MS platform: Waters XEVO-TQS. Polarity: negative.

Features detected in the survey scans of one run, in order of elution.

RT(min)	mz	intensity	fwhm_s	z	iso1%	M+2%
3.91	240.266	1.9e6	47	-	-	-
3.91	239.305	1.9e6	34	-	-	-
3.91	237.257	1.8e6	29	-	-	-
3.91	159.984	1.8e6	16	-	-	-
3.91	351.016	1.5e6	37	-	-	-
3.91	161.200	1.4e6	21	-	-	-
3.91	158.832	1.4e6	55	-	-	-
3.91	117.281	1.2e6	53	-	-	-
3.91	202.686	1.1e6	26	-	-	-
3.91	312.606	8.4e5	40	-	-	-
3.95	237.001	3.6e6	26	-	-	-
3.95	243.082	3.4e6	24	-	-	-
3.95	237.449	3.3e6	16	-	-	-
3.95	239.497	3.3e6	32	-	-	-
3.95	237.385	3.2e6	18	-	-	-
3.95	242.506	2.8e6	29	-	-	-
3.95	162.801	2.7e6	18	-	-	-
3.95	242.378	2.5e6	16	-	-	-
3.95	242.314	2.4e6	13	-	-	-
3.95	162.929	2.4e6	32	-	-	-
3.95	158.960	2.0e6	16	-	-	-
3.95	158.768	1.9e6	29	-	-	-
3.95	352.680	1.8e6	8	-	-	-
3.95	159.024	1.5e6	45	-	-	-
3.95	158.639	1.5e6	29	-	-	-
3.95	159.600	1.4e6	21	-	-	-
3.95	157.167	1.4e6	37	-	-	-
3.95	241.674	1.3e6	29	-	-	-
3.95	159.792	1.3e6	24	-	-	-
3.95	350.760	1.3e6	24	-	-	-
3.95	352.872	1.2e6	40	-	-	-
3.95	202.942	1.1e6	42	-	-	-
4.00	236.745	3.8e6	24	-	-	-
4.00	235.016	3.7e6	24	-	-	-
4.00	235.208	3.5e6	13	-	-	-
4.00	236.489	3.5e6	18	-	-	-
4.00	242.570	3.5e6	26	-	-	-
4.00	239.625	3.3e6	26	-	-	-
4.00	241.226	3.3e6	42	-	-	-
4.00	239.689	3.2e6	37	-	-	-
4.00	238.281	3.2e6	13	-	-	-
4.00	238.217	3.0e6	29	-	-	-
4.00	236.425	3.0e6	24	-	-	-
4.00	240.330	3.0e6	26	-	-	-
4.00	240.138	2.9e6	21	-	-	-
4.00	162.609	2.9e6	21	-	-	-
4.00	156.847	2.7e6	18	-	-	-
4.00	162.865	2.6e6	21	-	-	-
4.00	162.481	2.5e6	11	-	-	-
4.00	216.514	2.3e6	26	-	-	-
4.00	160.560	2.2e6	26	-	-	-
4.00	159.856	2.2e6	40	-	-	-
4.00	158.703	2.1e6	13	-	-	-
4.00	160.880	2.0e6	18	-	-	-
4.00	160.752	2.0e6	32	-	-	-
4.00	162.545	2.0e6	11	-	-	-
4.00	236.361	2.0e6	32	-	-	-
4.00	160.688	1.9e6	21	-	-	-
4.00	162.993	1.9e6	26	-	-	-
4.00	156.911	1.8e6	26	-	-	-
4.00	234.312	1.6e6	24	-	-	-
4.00	160.112	1.5e6	24	-	-	-
4.00	158.575	1.4e6	40	-	-	-
4.00	156.591	1.4e6	32	-	-	-
4.00	224.901	1.2e6	26	-	-	-
4.00	242.122	1.0e6	26	-	-	-
4.00	156.463	1.0e6	18	-	-	-
4.00	163.185	9.1e5	21	-	-	-
4.04	239.754	3.7e6	29	-	-	-
4.04	162.737	3.7e6	18	-	-	-
4.04	240.010	3.4e6	29	-	-	-
4.04	161.008	3.2e6	13	-	-	-
4.04	159.728	3.1e6	13	-	-	-
4.04	237.129	3.0e6	24	-	-	-
4.04	237.065	2.9e6	21	-	-	-
4.04	239.241	2.9e6	13	-	-	-
4.04	239.177	2.5e6	29	-	-	-
4.04	160.944	2.3e6	24	-	-	-
4.04	237.193	2.3e6	29	-	-	-
4.04	240.202	2.1e6	18	-	-	-
4.04	156.655	2.1e6	24	-	-	-
4.04	237.321	2.1e6	21	-	-	-
4.04	161.841	2.0e6	18	-	-	-
4.04	160.496	1.9e6	16	-	-	-
4.04	157.103	1.8e6	32	-	-	-
4.04	160.624	1.6e6	42	-	-	-
4.04	159.664	1.6e6	21	-	-	-
4.04	161.905	1.4e6	21	-	-	-
4.04	162.097	1.2e6	16	-	-	-
4.04	160.432	1.1e6	37	-	-	-
4.08	239.818	3.1e6	37	-	-	-
4.08	160.816	2.4e6	24	-	-	-
4.08	236.296	1.8e6	26	-	-	-
4.08	352.616	1.7e6	18	-	-	-
4.08	159.088	1.5e6	18	-	-	-
4.08	196.604	1.5e6	26	-	-	-
4.08	161.136	1.4e6	55	-	-	-
4.13	160.048	2.2e6	37	-	-	-
4.13	154.862	2.1e6	13	-	-	-
4.13	197.116	1.8e6	37	-	-	-
